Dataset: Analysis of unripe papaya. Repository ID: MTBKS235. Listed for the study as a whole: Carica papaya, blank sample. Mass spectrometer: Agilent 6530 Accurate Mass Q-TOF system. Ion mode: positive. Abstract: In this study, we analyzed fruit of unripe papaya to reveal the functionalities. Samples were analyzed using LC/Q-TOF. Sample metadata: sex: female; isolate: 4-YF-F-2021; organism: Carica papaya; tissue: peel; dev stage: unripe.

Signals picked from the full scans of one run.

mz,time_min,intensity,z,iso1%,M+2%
87.045,24.60,1.0e4,-,-,-
923.012,24.61,1.2e4,-,-,-
158.968,24.63,3.6e3,-,-,-
922.010,24.64,6.4e4,-,-,-
121.051,24.66,5.0e4,-,-,-
229.199,24.88,4.2e3,-,-,-
228.195,24.91,2.6e4,-,-,-
274.274,24.98,5.1e4,1,19,-
922.010,25.03,6.1e4,1,21,-
121.051,25.03,5.2e4,-,-,-
192.138,25.03,4.2e3,-,-,-
230.246,25.09,4.3e3,-,-,-
158.966,25.29,3.5e3,-,-,-
228.195,25.30,3.5e3,-,-,-
923.012,25.35,1.2e4,-,-,-
121.051,25.38,5.0e4,-,-,-
922.010,25.39,6.3e4,-,-,-
122.053,25.39,4.2e3,-,-,-
158.153,25.48,1.9e4,1,12,-
158.968,25.49,3.3e3,-,-,-
237.112,25.52,7.2e3,1,19,-
115.076,25.52,5.4e3,-,-,-
922.010,25.75,5.8e4,1,20,-
121.051,25.77,4.9e4,-,-,-
258.242,26.02,4.6e3,-,-,-
239.128,26.07,3.5e3,-,-,-
922.010,26.12,6.0e4,-,-,-
122.053,26.12,4.2e3,-,-,-
923.012,26.14,1.2e4,-,-,-
121.051,26.14,5.6e4,-,-,-
432.237,26.23,4.3e3,-,-,-
387.179,26.23,2.4e4,1,26,-
404.206,26.23,2.0e4,1,26,6
178.122,26.28,4.3e3,1,19,-
122.054,26.30,4.2e3,-,-,-
230.247,26.43,1.9e4,1,21,-
922.010,26.49,5.8e4,1,21,-
121.051,26.52,5.8e4,-,-,-
217.107,26.53,3.1e3,-,-,-
239.128,26.84,3.2e3,-,-,-
922.010,26.86,5.7e4,-,-,-
121.051,26.86,5.6e4,1,8,-
923.012,26.88,1.2e4,-,-,-
923.013,27.06,1.3e4,-,-,-
177.054,27.08,4.8e3,-,-,-
149.024,27.08,3.5e3,-,-,-
122.054,27.22,5.0e3,-,-,-
302.305,27.24,8.4e3,1,23,-
121.051,27.25,6.3e4,-,-,-
922.010,27.25,6.1e4,-,-,-
329.005,27.31,5.8e3,1,10,34
327.008,27.33,6.5e3,-,-,-
922.010,27.59,5.7e4,1,20,-
122.053,27.60,4.5e3,-,-,-
121.051,27.62,5.9e4,-,-,-
415.211,27.84,2.6e4,1,29,5
432.237,27.84,2.0e4,1,31,5
460.269,27.84,4.4e3,-,-,-
121.051,27.99,6.1e4,1,9,-
922.010,27.99,5.8e4,1,20,4
111.117,28.08,7.2e3,-,-,-
129.127,28.09,1.2e4,-,-,-
239.137,28.10,3.0e3,-,-,-
239.129,28.32,3.2e3,-,-,-
121.051,28.35,7.0e4,-,-,-
922.010,28.35,5.8e4,1,20,-
239.128,28.43,3.1e3,-,-,-
101.071,28.66,4.0e3,-,-,-
69.070,28.69,4.7e3,-,-,-
200.172,28.69,4.4e3,-,-,-
111.117,28.70,2.3e4,-,-,-
199.168,28.71,2.8e4,-,-,-
217.178,28.71,3.4e3,-,-,-
121.051,28.72,6.7e4,1,8,-
922.010,28.72,5.6e4,1,20,-
239.129,28.80,3.1e3,-,-,-
163.038,28.87,3.5e3,-,-,-
532.347,28.92,3.3e3,1,37,-
231.158,29.02,3.5e3,-,-,-
195.102,29.05,7.5e3,-,-,-
163.075,29.05,5.0e3,-,-,-
121.051,29.09,7.3e4,-,-,-
922.010,29.09,5.7e4,1,20,-
304.299,29.35,1.3e4,1,27,-
121.051,29.41,7.8e4,-,-,-
221.118,29.44,3.2e3,-,-,-
922.010,29.45,5.9e4,1,21,-
122.053,29.45,5.6e3,-,-,-
114.091,29.48,3.4e3,-,-,-
200.200,29.50,3.2e3,-,-,-
330.336,29.58,1.1e4,-,-,-
239.129,29.80,3.0e3,-,-,-
121.051,29.82,7.4e4,1,7,-
922.010,29.82,5.4e4,1,23,-
267.159,29.86,8.1e3,-,-,-
149.059,29.87,3.6e3,-,-,-
704.514,30.09,6.6e3,-,-,-
923.012,30.14,1.3e4,-,-,-
922.010,30.16,6.5e4,-,-,-
661.492,30.18,5.1e3,-,-,-
121.051,30.19,9.2e4,-,-,-
660.488,30.20,1.4e4,-,-,-
616.463,30.31,2.1e4,1,34,8
572.436,30.42,2.6e4,1,31,8
207.173,30.47,3.3e3,-,-,-
528.410,30.53,3.1e4,1,30,-
923.012,30.53,1.2e4,-,-,-
121.051,30.56,8.7e4,1,7,-
922.010,30.56,5.8e4,-,-,-
484.384,30.65,3.4e4,1,26,7
261.109,30.65,3.5e3,-,-,-
423.331,30.75,3.8e3,1,33,-
440.358,30.75,3.6e4,1,26,-
923.012,30.83,1.1e4,-,-,-
396.332,30.85,3.6e4,1,23,5
379.305,30.86,5.7e3,-,-,-
327.078,30.89,8.9e3,1,24,-
922.010,30.90,5.4e4,-,-,-
122.053,30.90,6.4e3,-,-,-
121.051,30.92,8.3e4,-,-,-
352.305,30.95,2.4e4,-,-,-
335.279,30.96,1.4e4,1,21,-
353.308,30.96,5.2e3,-,-,-
291.252,30.99,1.1e4,1,19,-
308.279,31.00,1.4e4,1,19,-
247.226,31.05,1.1e4,-,-,-
264.253,31.06,4.7e3,1,18,-
261.109,31.12,3.6e3,-,-,-
410.347,31.20,3.3e3,-,-,-
272.256,31.22,3.4e3,-,-,-
122.053,31.27,6.2e3,-,-,-
121.051,31.29,8.6e4,-,-,-
922.010,31.29,5.6e4,1,21,-
332.330,31.38,6.5e3,1,26,-
284.330,31.43,1.1e4,-,-,-
239.129,31.45,3.4e3,-,-,-
121.139,31.63,4.1e3,-,-,-
923.012,31.63,1.1e4,1,17,-
922.010,31.66,5.6e4,-,-,-
121.051,31.66,9.3e4,1,7,-
261.241,31.68,4.6e3,-,-,-
261.109,31.68,3.8e3,-,-,-
122.053,31.77,8.1e3,-,-,-
358.367,31.78,2.8e4,1,23,4
121.139,31.96,4.5e3,-,-,-
922.010,32.00,5.8e4,-,-,-
121.051,32.00,1.0e5,-,-,-
923.012,32.02,1.2e4,1,18,-
121.139,32.08,4.4e3,-,-,-
163.075,32.13,6.2e3,1,13,-
121.139,32.18,4.5e3,-,-,-
326.377,32.24,8.9e3,-,-,-
468.388,32.27,3.1e3,-,-,-
121.138,32.32,4.7e3,-,-,-
121.051,32.40,1.2e5,-,-,-
922.010,32.40,6.2e4,1,19,-
121.139,32.47,4.6e3,-,-,-
340.393,32.57,8.4e3,1,29,-
424.361,32.57,3.4e3,1,38,-
226.097,32.58,6.8e3,1,25,-
239.128,32.58,3.3e3,-,-,-
279.159,32.68,4.2e4,1,17,-
149.023,32.68,2.7e4,-,-,-
301.141,32.68,4.6e3,-,-,-
205.085,32.68,1.5e4,1,15,-
922.010,32.76,5.5e4,1,21,-
121.051,32.77,1.0e5,-,-,-
321.166,32.77,6.2e3,-,-,-
261.109,32.97,3.6e3,-,-,-
122.053,33.00,8.0e3,-,-,-
239.128,33.09,3.8e3,-,-,-
922.010,33.11,5.6e4,1,22,4
121.051,33.13,1.1e5,-,-,-
313.365,33.30,3.7e3,-,-,-
312.362,33.32,1.4e4,-,-,-
600.467,33.42,3.3e3,-,-,-
121.051,33.50,1.2e5,1,7,-
922.010,33.50,5.9e4,1,21,-
556.441,33.55,5.0e3,1,37,-
369.125,33.58,3.9e3,-,-,-
512.415,33.68,6.6e3,-,-,-
468.389,33.82,8.0e3,-,-,-
121.051,33.87,1.5e5,-,-,-
922.010,33.87,6.6e4,1,20,-
425.364,33.91,3.7e3,-,-,-
239.130,33.91,3.3e3,-,-,-
424.362,33.92,1.2e4,-,-,-
403.232,33.94,4.3e4,1,23,-
425.214,33.94,1.3e4,1,24,-
448.294,33.94,3.5e3,-,-,-
434.275,33.94,3.4e3,1,30,-
329.159,33.95,8.1e3,1,26,-
363.309,34.00,4.2e3,-,-,-
380.336,34.01,1.1e4,1,24,-
59.060,34.02,4.1e3,-,-,-
336.310,34.05,9.5e3,1,23,-
319.284,34.05,6.3e3,-,-,-
199.168,34.08,6.5e3,1,15,-
111.117,34.10,3.7e3,-,-,-
292.284,34.13,3.3e3,-,-,-
275.258,34.14,4.7e3,-,-,-
239.131,34.20,3.0e3,-,-,-
121.051,34.24,1.3e5,-,-,-
922.010,34.24,5.8e4,1,19,-
239.130,34.27,3.5e3,-,-,-
337.144,34.29,3.1e3,-,-,-
130.159,34.32,3.2e3,-,-,-
239.128,34.32,3.2e3,-,-,-
239.128,34.48,3.4e3,-,-,-
923.012,34.56,1.2e4,1,20,-
121.051,34.61,1.5e5,-,-,-
922.010,34.61,5.8e4,-,-,-
368.424,34.69,1.5e4,-,-,-
340.393,34.70,6.5e3,1,30,-
369.427,34.75,4.4e3,-,-,-
239.129,34.77,3.2e3,-,-,-
396.331,34.81,3.2e3,-,-,-
433.331,34.83,6.9e3,1,33,-
473.323,34.87,3.4e3,-,-,-
922.010,34.95,5.4e4,-,-,-
121.051,34.97,1.3e5,-,-,-
923.012,34.97,1.1e4,-,-,-
101.071,35.00,1.5e4,-,-,-
239.129,35.01,3.2e3,-,-,-
256.263,35.23,5.0e3,1,20,-
122.053,35.32,1.1e4,-,-,-
121.051,35.34,1.7e5,-,-,-
922.010,35.34,6.1e4,1,19,4
398.232,35.36,5.0e3,1,29,-
923.012,35.49,1.2e4,-,-,-
419.315,35.52,4.4e3,-,-,-
440.358,35.59,3.3e3,-,-,-
121.051,35.71,1.5e5,1,7,-
922.010,35.71,5.8e4,-,-,-
331.283,35.79,3.9e3,-,-,-
239.128,35.80,3.1e3,-,-,-
484.383,35.99,3.2e3,-,-,-
121.051,36.08,1.7e5,1,7,-
922.010,36.08,6.2e4,1,19,-
369.428,36.16,4.1e3,1,19,-
488.394,36.20,1.1e4,-,-,-
368.424,36.20,1.3e4,-,-,-
489.397,36.22,3.8e3,-,-,-
121.051,36.45,1.6e5,1,7,-
922.010,36.45,5.5e4,1,20,-
540.447,36.47,3.2e3,-,-,-
496.420,36.59,3.8e3,1,35,-
226.180,36.66,5.3e3,-,-,-
228.195,36.66,3.0e3,-,-,-
452.394,36.67,5.2e3,1,35,-
122.053,36.69,1.1e4,-,-,-
377.229,36.71,3.9e3,-,-,-
408.364,36.74,4.9e3,-,-,-
364.341,36.81,3.4e3,-,-,-
121.051,36.82,1.6e5,-,-,-
922.010,36.82,5.4e4,1,20,5
122.053,36.88,1.0e4,-,-,-
417.336,36.89,7.9e3,-,-,-
435.346,36.92,4.8e3,-,-,-
228.195,36.97,5.0e3,-,-,-
244.190,36.98,3.9e3,-,-,-
226.179,36.99,4.5e3,-,-,-
922.010,37.16,5.4e4,1,22,4
121.051,37.18,1.6e5,-,-,-
121.051,37.53,1.6e5,-,-,-
922.010,37.53,5.8e4,1,20,3
122.053,37.55,1.1e4,-,-,-
923.012,37.90,1.2e4,1,22,-
122.053,37.90,1.1e4,-,-,-
121.051,37.93,1.6e5,-,-,-
922.010,37.93,5.9e4,-,-,-
922.010,38.27,5.8e4,1,20,-
121.051,38.27,1.7e5,1,7,-
922.010,38.64,6.2e4,1,20,-
121.051,38.65,1.8e5,1,6,-
923.012,38.83,1.2e4,-,-,-
121.051,39.02,1.8e5,1,7,-
922.010,39.02,6.1e4,-,-,-
923.012,39.10,1.2e4,-,-,-
922.010,39.35,5.7e4,-,-,-
121.051,39.38,1.5e5,1,7,-
122.053,40.11,1.1e4,-,-,-
121.051,40.14,1.6e5,-,-,-
922.010,40.14,5.7e4,1,21,-
392.287,40.48,1.2e4,-,-,-
391.283,40.49,4.5e4,-,-,-
149.023,40.49,7.0e3,-,-,-
122.053,40.50,1.2e4,-,-,-
413.265,40.52,3.7e3,-,-,-
923.012,40.60,1.1e4,-,-,-
428.380,40.79,6.8e3,-,-,-
427.377,40.80,2.4e4,-,-,-
444.404,40.82,7.5e3,-,-,-
122.053,40.85,1.1e4,-,-,-
449.359,40.86,5.8e3,-,-,-
121.051,40.87,1.5e5,-,-,-
922.010,40.87,5.6e4,-,-,-
130.159,41.04,1.4e4,1,12,-
122.053,41.07,1.0e4,-,-,-
922.010,41.22,5.6e4,1,21,-
121.051,41.24,1.6e5,-,-,-
230.247,41.26,1.6e4,-,-,-
304.299,41.36,9.8e3,1,26,-
338.341,41.37,3.5e3,-,-,-
312.361,41.50,3.2e3,-,-,-
332.330,41.51,3.3e3,-,-,-
121.051,41.59,1.6e5,1,7,-
326.377,41.60,3.8e3,1,32,-
922.010,41.62,6.2e4,1,20,-
261.109,41.62,6.7e3,-,-,-
340.392,41.64,3.2e3,-,-,-
284.330,41.64,1.2e4,-,-,-
121.051,41.78,1.4e5,1,7,-
101.071,41.78,1.4e4,-,-,-
59.061,41.82,3.9e3,-,-,-
922.010,41.96,6.4e4,1,20,4
121.051,42.03,1.1e5,-,-,-
122.053,42.04,7.9e3,-,-,-
922.010,42.35,6.4e4,1,20,4
182.962,42.36,1.1e4,-,-,-
223.988,42.37,6.1e3,1,25,-
121.051,42.40,9.2e4,-,-,-
122.053,42.43,6.7e3,-,-,-
121.139,42.54,4.2e3,-,-,-
261.109,42.59,3.1e3,-,-,-
922.010,42.70,6.3e4,1,19,-
121.051,42.75,7.3e4,-,-,-
140.969,42.76,3.7e3,-,-,-
121.139,42.79,3.6e3,-,-,-
122.053,42.80,5.5e3,-,-,-
113.948,42.81,3.0e3,-,-,-
140.990,42.90,5.0e3,-,-,-
186.980,42.90,4.4e3,-,-,-
98.962,42.91,1.5e4,-,-,-
138.979,42.93,4.8e3,-,-,-
124.964,42.93,1.5e4,-,-,-
99.968,42.93,1.1e4,-,-,-
101.964,42.93,4.6e3,-,-,-
140.961,42.95,7.7e3,-,-,-
140.989,42.95,5.5e3,-,-,-
145.955,42.95,5.1e3,-,-,-
143.959,42.96,1.2e4,-,-,-
184.985,42.96,1.0e4,-,-,-
69.994,42.98,6.1e3,-,-,-
128.961,42.98,3.7e3,-,-,-
100.957,42.99,6.7e3,-,-,-
85.941,42.99,4.7e3,-,-,-
70.992,42.99,3.1e3,-,-,-
113.948,43.00,3.5e3,-,-,-
126.964,43.00,9.9e3,-,-,-
140.990,43.01,5.3e3,-,-,-
139.986,43.02,4.8e3,-,-,-
182.968,43.02,3.9e3,-,-,-
923.012,43.04,1.3e4,-,-,-
140.962,43.05,9.0e3,-,-,-
922.010,43.07,6.2e4,-,-,-
121.051,43.15,5.9e4,-,-,-
182.971,43.19,3.7e3,-,-,-
182.978,43.27,4.3e3,-,-,-
122.053,43.28,4.5e3,-,-,-
182.977,43.33,3.9e3,-,-,-
923.012,43.44,1.2e4,-,-,-
182.980,43.46,4.6e3,-,-,-
922.010,43.46,6.1e4,-,-,-
182.976,43.47,4.3e3,-,-,-
182.979,43.64,4.9e3,-,-,-
923.012,43.78,1.3e4,-,-,-
182.980,43.80,4.1e3,-,-,-
922.010,43.83,6.4e4,-,-,-
121.051,43.83,5.3e4,1,8,-
103.956,43.95,4.4e3,-,-,-
182.980,44.16,4.0e3,-,-,-
922.010,44.19,6.8e4,1,21,-
121.051,44.20,5.1e4,-,-,-
99.927,44.26,3.2e3,-,-,-
923.012,44.52,1.5e4,-,-,-
922.010,44.57,7.8e4,-,-,-
121.051,44.57,5.4e4,-,-,-
122.053,44.83,3.1e3,-,-,-
922.010,44.94,7.5e4,1,21,-
121.051,44.94,4.3e4,-,-,-
